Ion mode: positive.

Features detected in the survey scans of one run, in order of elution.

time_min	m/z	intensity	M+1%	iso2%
2.49	100.512	8.1e0	-	-
2.50	139.030	5.1e0	-	-
2.51	286.178	1.3e1	-	-
2.53	114.977	7.1e0	-	-
2.54	117.939	7.1e0	-	-
2.54	318.165	6.1e0	-	-
2.55	149.061	3.6e1	-	-
2.55	103.058	2.8e1	-	-
2.55	452.159	1.0e1	-	-
2.56	128.957	2.9e1	-	-
2.56	107.049	9.1e0	-	-
2.57	745.365	6.1e0	-	-
2.60	179.074	1.3e1	-	-
2.60	185.987	1.2e1	-	-
2.60	112.960	5.1e0	-	-
2.60	348.184	4.3e0	-	-
2.61	208.950	5.1e0	-	-
2.61	173.122	4.1e0	-	-
2.62	221.084	6.2e0	-	-
2.66	308.098	1.7e1	-	-
2.66	100.511	5.9e0	-	-
2.66	128.953	2.6e1	-	-
2.66	132.104	8.7e0	-	-
2.69	281.155	3.7e1	-	-
2.70	145.933	9.7e0	-	-
2.70	114.976	9.1e0	-	-
2.71	422.149	1.4e1	-	-
2.71	155.007	2.7e1	-	-
2.71	193.924	4.1e0	-	-
2.73	114.985	5.1e0	-	-
2.74	111.022	2.2e1	-	-
2.77	139.023	7.9e0	-	-
2.80	112.964	9.1e0	-	-
2.80	516.246	8.1e0	-	-
2.81	130.970	3.2e1	-	-
2.81	110.021	1.1e1	-	-
2.82	186.963	2.0e1	-	-
2.85	114.975	8.1e0	-	-
2.86	233.152	3.2e1	-	-
2.86	219.052	8.1e0	-	-
2.86	103.093	4.9e0	-	-
2.87	234.162	4.1e0	-	-
2.88	100.514	9.1e0	-	-
2.88	201.018	9.1e0	-	-
2.88	112.020	8.1e0	-	-
2.88	149.957	6.2e0	-	-
2.88	130.012	9.1e0	-	-
2.92	102.021	8.1e0	-	-
2.92	171.992	5.1e0	-	-
2.93	185.984	1.4e1	-	-
2.93	128.955	2.6e1	-	-
2.93	229.158	9.1e0	-	-
2.97	111.022	2.0e1	-	-
2.98	112.019	9.0e0	-	-
3.00	117.963	5.1e0	-	-
3.02	143.963	6.1e0	-	-
3.03	128.954	2.6e1	-	-
3.03	100.511	1.0e1	-	-
3.03	102.015	6.1e0	-	-
3.03	261.147	5.1e0	-	-
3.03	141.063	5.1e0	-	-
3.04	186.962	1.6e1	-	-
3.04	112.973	5.1e0	-	-
3.05	501.125	3.0e1	-	-
3.06	102.095	2.5e1	8	-
3.06	201.014	1.3e1	-	-
3.06	142.967	7.1e0	-	-
3.06	126.960	6.1e0	-	-
3.09	229.160	2.3e1	-	-
3.09	111.020	1.9e1	-	-
3.10	116.076	6.1e0	-	-
3.11	115.968	7.5e0	-	-
3.12	516.229	5.1e0	-	-
3.13	230.168	7.1e0	-	-
3.14	185.995	8.1e0	-	-
3.14	280.142	4.1e0	-	-
3.15	186.956	1.3e1	-	-
3.15	111.987	8.1e0	-	-
3.15	140.963	7.1e0	-	-
3.16	156.964	4.1e0	-	-
3.17	128.954	3.0e1	-	-
3.17	111.525	5.1e0	-	-
3.18	230.164	5.1e0	-	-
3.19	206.106	2.6e1	-	-
3.19	112.020	7.1e0	-	-
3.20	142.966	5.3e0	-	-
3.21	111.023	2.4e1	-	-
3.21	192.066	1.5e1	-	-
3.22	140.050	9.1e0	-	-
3.23	307.174	3.2e1	-	-
3.23	406.138	2.5e1	-	-
3.23	171.156	4.1e0	-	-
3.25	130.007	6.1e0	-	-
3.27	111.024	2.4e1	-	-
3.28	128.956	3.2e1	-	-
3.30	145.935	1.0e1	-	-
3.30	131.971	4.1e0	-	-
3.31	241.886	5.1e0	-	-
3.32	114.972	1.1e1	-	-
3.32	117.937	5.1e0	-	-
3.33	155.004	2.5e1	-	-
3.33	265.160	1.9e1	-	-
3.33	419.126	9.9e0	-	-
3.34	102.013	5.1e0	-	-
3.34	139.966	4.1e0	-	-
3.35	130.970	3.4e1	-	-
3.35	142.961	7.1e0	-	-
3.36	112.965	1.0e1	-	-
3.38	190.058	2.3e1	-	-
3.38	110.020	1.0e1	-	-
3.40	145.936	1.2e1	-	-
3.40	112.962	7.1e0	-	-
3.41	165.062	4.1e0	-	-
3.42	130.015	7.2e0	-	-
3.46	147.048	2.8e1	-	-
3.47	102.092	1.7e1	-	-
3.48	111.020	1.6e1	-	-
3.48	182.983	1.3e1	-	-
3.49	186.962	1.8e1	-	-
3.51	612.156	7.1e0	-	-
3.52	259.116	1.1e1	-	-
3.52	149.958	8.3e0	-	-
3.53	111.985	9.0e0	-	-
3.54	115.969	8.1e0	-	-
3.57	155.001	2.4e1	-	-
3.59	102.093	1.8e1	-	-
3.59	563.151	3.0e1	-	-
3.59	603.127	2.8e1	-	-
3.59	111.991	1.2e1	-	-
3.59	584.433	6.7e0	-	-
3.60	201.007	1.4e1	-	-
3.64	130.968	2.7e1	-	-
3.64	100.511	7.1e0	-	-
3.64	112.956	6.1e0	-	-
3.64	114.986	5.1e0	-	-
3.65	115.960	6.8e0	-	-
3.65	107.076	6.1e0	-	-
3.67	449.113	2.9e1	-	-
3.67	112.964	7.7e0	-	-
3.68	467.118	2.3e1	-	-
3.68	139.024	4.1e0	-	-
3.68	192.144	3.0e0	-	-
3.69	155.004	1.8e1	-	-
3.69	153.133	4.1e0	-	-
3.70	128.955	2.6e1	-	-
3.70	147.052	1.7e1	-	-
3.71	114.974	6.1e0	-	-
3.72	110.023	8.1e0	-	-
3.73	743.211	1.4e1	-	-
3.74	111.020	1.5e1	-	-
3.75	155.008	2.0e1	-	-
3.75	158.003	1.5e1	-	-
3.75	143.966	5.1e0	-	-
3.76	142.966	1.0e1	-	-
3.77	110.019	1.4e1	-	-
3.78	130.972	2.9e1	-	-
3.79	607.599	4.0e1	108	-
3.80	635.076	3.8e1	-	-
3.80	338.550	1.8e1	44	-
3.80	676.078	1.6e1	-	-
3.80	619.115	1.3e1	-	-
3.80	629.161	1.1e1	-	-
3.80	112.959	7.1e0	-	-
3.80	360.219	4.1e0	-	-
3.81	1742.421	1.8e1	-	-
3.81	587.242	8.1e0	-	-
3.81	318.042	1.6e1	-	-
3.81	610.111	6.1e0	-	-
3.82	157.034	5.1e0	-	-
3.82	732.982	4.1e0	-	-
3.83	201.005	1.8e1	-	-
3.83	182.983	8.5e0	-	-
3.85	117.964	9.1e0	-	-
3.86	634.067	3.0e1	-	-
3.88	169.982	6.1e0	-	-
3.89	107.072	4.1e0	-	-
3.91	186.965	2.3e1	-	-
3.91	110.021	9.1e0	-	-
3.91	139.970	6.1e0	-	-
3.92	442.121	8.1e0	-	-
3.93	633.148	2.8e1	-	-
3.93	112.016	1.1e1	-	-
3.93	613.772	1.0e1	-	-
3.94	515.143	3.2e1	-	-
3.94	609.154	3.0e1	-	-
3.96	102.093	2.1e1	-	-
3.96	176.977	4.1e0	-	-
3.96	111.524	4.1e0	-	-
3.97	727.216	4.2e1	-	-
3.97	158.007	1.4e1	-	-
3.97	186.960	2.5e1	-	-
3.97	422.164	2.4e1	-	-
3.98	100.511	9.1e0	-	-
3.98	107.076	8.1e0	-	-
3.99	337.057	3.5e1	26	-
3.99	169.985	9.8e0	-	-
4.00	201.014	1.4e1	-	-
4.01	185.986	9.1e0	-	-
4.02	110.023	1.1e1	-	-
4.03	112.017	1.0e1	-	-
4.04	127.075	1.4e1	-	-
4.05	111.986	8.1e0	-	-
4.06	330.555	3.3e1	-	-
4.07	416.242	1.3e1	-	-
4.08	727.206	4.0e1	-	-
4.08	436.012	2.5e1	-	-
4.08	677.122	7.1e0	-	-
4.09	293.067	2.4e1	-	-
4.10	595.165	1.7e1	-	-
4.11	401.171	1.3e1	-	-
4.13	128.954	3.2e1	-	-
4.13	182.981	1.5e1	-	-
4.13	114.977	1.1e1	-	-
4.14	581.159	1.0e1	-	-
4.14	774.185	2.1e1	-	-
4.14	159.106	2.0e1	-	-
4.14	302.160	6.1e0	-	-
4.15	587.135	3.4e1	-	-
4.15	1182.200	2.0e1	-	-
4.15	110.023	1.2e1	-	-
4.16	618.066	4.2e1	-	-
4.16	1183.231	3.1e1	-	-
4.17	331.064	1.0e1	-	-
4.18	143.964	7.6e0	-	-
4.18	169.979	7.1e0	-	-
4.19	156.967	4.1e0	-	-
4.20	665.056	1.0e1	-	-
4.21	100.510	8.8e0	-	-
4.22	186.960	2.7e1	-	-
4.22	155.005	2.0e1	-	-
4.22	481.261	5.1e0	-	-
4.23	177.058	1.8e1	-	-
4.23	158.004	1.4e1	-	-
4.24	476.309	2.1e1	-	-
4.24	110.019	8.1e0	-	-
4.24	149.964	6.1e0	-	-
4.24	303.888	4.1e0	-	-
4.25	111.022	3.6e1	-	-
4.25	151.045	5.1e0	-	-
4.26	130.005	7.1e0	-	-
4.26	145.970	5.1e0	-	-
4.28	434.131	2.2e1	-	-
4.28	648.593	1.0e1	-	-
4.28	261.061	5.1e0	-	-
4.29	618.165	1.4e1	-	-
4.29	325.051	1.4e1	-	-
4.30	593.178	8.1e0	-	-
4.31	139.987	9.4e0	-	-
4.32	128.956	4.2e1	-	-
4.32	186.961	2.5e1	-	-
4.33	201.005	1.1e1	-	-
4.33	137.991	5.1e0	-	-
4.34	158.011	1.3e1	-	-
4.34	566.174	1.2e1	-	-
4.34	112.017	1.2e1	-	-
4.35	137.964	4.1e0	-	-
4.36	137.981	4.1e0	-	-
4.37	158.008	1.1e1	-	-
4.39	406.064	2.2e1	-	-
4.39	105.037	2.2e1	-	-
4.39	147.047	2.0e1	-	-
4.39	760.549	1.3e1	-	-
4.41	115.968	1.2e1	-	-
4.41	791.066	1.0e1	-	-
4.41	762.153	8.1e0	-	-
4.41	647.165	2.8e1	-	-
4.42	169.985	8.8e0	-	-
4.43	143.117	7.1e0	-	-
4.43	137.984	4.1e0	-	-
4.44	421.573	5.1e0	-	-
4.46	111.986	1.4e1	-	-
4.47	155.005	2.3e1	-	-
4.48	111.020	2.6e1	-	-
4.48	169.982	7.1e0	-	-
4.48	130.013	6.1e0	-	-
4.48	107.068	5.1e0	-	-
4.49	186.963	2.1e1	-	-
4.49	137.993	4.1e0	-	-
4.50	355.163	3.8e0	-	-
4.51	801.212	2.4e1	-	-
4.51	514.904	8.1e0	-	-
4.52	596.171	2.4e1	-	-
4.52	112.960	6.9e0	-	-
4.53	112.020	1.3e1	-	-
4.53	715.161	1.2e1	-	-
4.55	159.967	6.1e0	-	-
4.55	373.137	3.0e0	-	-
4.56	111.982	7.3e0	-	-
4.57	114.970	1.3e1	-	-
4.57	158.004	1.2e1	-	-
4.57	565.160	1.1e1	-	-
4.58	159.967	6.1e0	-	-
4.59	336.215	7.1e0	-	-
4.60	139.972	1.2e1	-	-
4.62	154.999	2.7e1	-	-
4.62	347.171	2.5e1	-	-
4.62	163.131	8.1e0	-	-
4.63	131.973	3.0e0	-	-
4.63	233.086	2.2e1	-	-
4.64	111.023	3.6e1	-	-
4.64	626.162	5.9e0	-	-
4.66	100.507	6.1e0	-	-
4.67	358.144	3.7e1	-	-
4.68	788.201	2.3e1	-	-
4.68	114.979	1.0e1	-	-
4.69	182.986	1.6e1	-	-
4.69	159.972	9.1e0	-	-
4.70	186.962	2.4e1	-	-
4.70	608.384	1.6e1	-	-
4.70	332.163	9.1e0	-	-
4.71	128.959	3.4e1	-	-
4.71	100.512	1.1e1	-	-
4.71	465.109	4.1e0	-	-
4.71	313.906	4.1e0	-	-
4.72	143.966	7.1e0	-	-
4.72	579.131	5.1e0	-	-
4.72	589.186	4.1e0	-	-
4.73	172.002	5.1e0	-	-
4.74	185.992	1.2e1	-	-
4.74	102.013	4.1e0	-	-
4.75	112.017	1.8e1	-	-
4.75	596.189	1.2e1	-	-
4.76	479.126	2.6e1	-	-
4.76	577.158	2.2e1	34	-
4.77	111.524	5.1e0	-	-
4.78	565.150	6.1e0	-	-
4.79	182.987	1.6e1	-	-
4.79	107.070	6.1e0	-	-
4.84	147.047	4.2e1	-	-
4.84	112.018	1.9e1	-	-
4.85	110.024	7.2e0	-	-
4.85	140.984	6.1e0	-	-
4.86	826.131	2.5e1	-	-
4.86	649.089	2.1e1	-	-
4.86	829.144	6.1e0	-	-
4.87	648.082	2.1e1	-	-
4.87	824.645	1.2e1	-	-
4.87	651.110	1.1e1	-	-
4.87	1542.431	1.1e1	-	-
4.88	577.163	2.2e1	-	-
4.88	114.980	4.1e0	-	-
4.89	413.070	1.7e1	-	-
4.89	115.966	9.1e0	-	-
4.89	117.938	6.9e0	-	-
4.90	102.093	2.3e1	-	-
4.91	385.143	3.6e1	-	-
4.91	347.081	3.5e1	-	-
4.93	175.151	1.5e1	-	-
4.93	789.182	1.0e1	-	-
4.93	251.180	7.6e0	-	-
4.96	185.993	1.0e1	-	-
4.96	100.509	9.1e0	-	-
4.97	273.177	1.9e1	-	-
4.97	142.966	7.1e0	-	-
4.98	355.132	1.6e1	-	-
4.98	184.990	4.1e0	-	-
4.99	577.152	3.2e1	-	-
4.99	153.134	5.1e0	-	-
4.99	619.185	4.1e0	-	-
5.00	130.012	1.0e1	-	-
5.01	112.020	1.5e1	-	-
5.01	107.073	6.1e0	-	-
5.01	128.956	4.1e1	-	-
5.01	111.522	5.1e0	-	-
5.03	149.958	4.1e0	-	-
5.07	102.097	2.3e1	-	-
5.07	156.973	4.9e0	-	-
5.07	347.086	1.7e1	-	-
5.07	126.959	8.1e0	-	-
5.07	611.147	4.1e0	-	-
5.08	115.967	1.6e1	-	-
5.08	102.017	7.1e0	-	-
5.08	107.079	7.1e0	-	-
5.11	241.897	8.1e0	-	-
5.11	114.979	7.1e0	-	-
5.11	110.522	4.1e0	-	-
5.12	113.016	4.1e0	-	-
5.12	552.268	1.7e1	-	-
5.12	111.526	6.1e0	-	-
5.13	185.987	1.3e1	-	-
5.13	169.981	1.2e1	-	-
5.13	227.171	4.1e0	-	-
5.14	139.984	1.6e1	-	-
5.15	801.222	3.6e1	-	-
5.15	158.011	1.2e1	-	-
5.15	110.018	1.2e1	-	-
5.15	145.937	1.0e1	-	-
5.15	102.033	5.1e0	-	-
5.16	110.024	1.4e1	-	-
5.18	186.961	2.1e1	-	-
5.18	140.994	7.1e0	-	-
5.19	112.016	1.4e1	-	-
5.19	838.745	4.1e0	-	-
5.20	102.094	2.2e1	-	-
5.20	114.962	6.1e0	-	-
5.21	169.986	9.5e0	-	-
5.21	117.966	6.1e0	-	-
5.23	158.005	1.3e1	-	-
5.25	117.936	3.4e0	-	-
5.27	115.968	1.3e1	-	-
